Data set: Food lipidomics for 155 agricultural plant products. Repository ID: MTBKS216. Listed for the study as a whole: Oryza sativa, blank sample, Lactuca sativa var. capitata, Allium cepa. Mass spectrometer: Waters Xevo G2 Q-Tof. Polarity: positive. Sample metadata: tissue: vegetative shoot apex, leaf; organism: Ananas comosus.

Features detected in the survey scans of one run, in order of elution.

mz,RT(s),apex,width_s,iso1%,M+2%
794.719,440,3.7e2,3,-,-
840.636,440,3.6e2,1,-,-
1014.850,441,1.6e3,2,-,-
866.715,441,1.5e3,2,-,-
1002.837,441,5.7e2,4,-,-
425.392,441,5.0e2,2,-,-
716.684,441,4.8e2,4,-,-
663.546,441,5.4e2,5,-,-
301.219,441,4.7e2,2,-,-
1420.009,441,4.2e2,10,-,-
873.569,441,1.8e3,8,32,-
149.934,441,9.2e2,2,-,-
183.149,441,6.3e2,2,-,-
752.671,441,5.3e2,3,-,-
575.507,441,5.0e2,5,-,-
772.256,441,4.7e2,4,-,-
207.160,441,4.6e2,11,-,-
758.564,441,6.8e2,5,-,-
729.637,441,5.5e2,3,-,-
763.694,441,5.4e2,4,-,-
764.660,441,5.1e2,3,-,-
731.707,441,5.1e2,2,-,-
738.710,441,4.9e2,4,-,-
693.524,441,3.6e2,9,-,-
167.030,441,3.5e2,2,-,-
854.822,442,1.8e3,5,-,-
867.728,442,1.3e3,3,-,-
147.932,442,1.0e3,7,-,-
730.686,442,9.9e2,4,-,-
740.624,442,9.1e2,3,-,-
763.730,442,8.1e2,5,-,-
782.569,442,6.5e2,4,-,-
837.783,442,6.3e2,5,-,-
714.664,442,6.0e2,8,-,-
392.285,442,6.0e2,9,-,-
170.124,442,5.4e2,8,-,-
854.623,442,4.7e2,3,-,-
740.662,442,1.9e3,7,-,-
169.134,442,9.5e2,29,-,-
1418.994,442,9.5e2,4,-,-
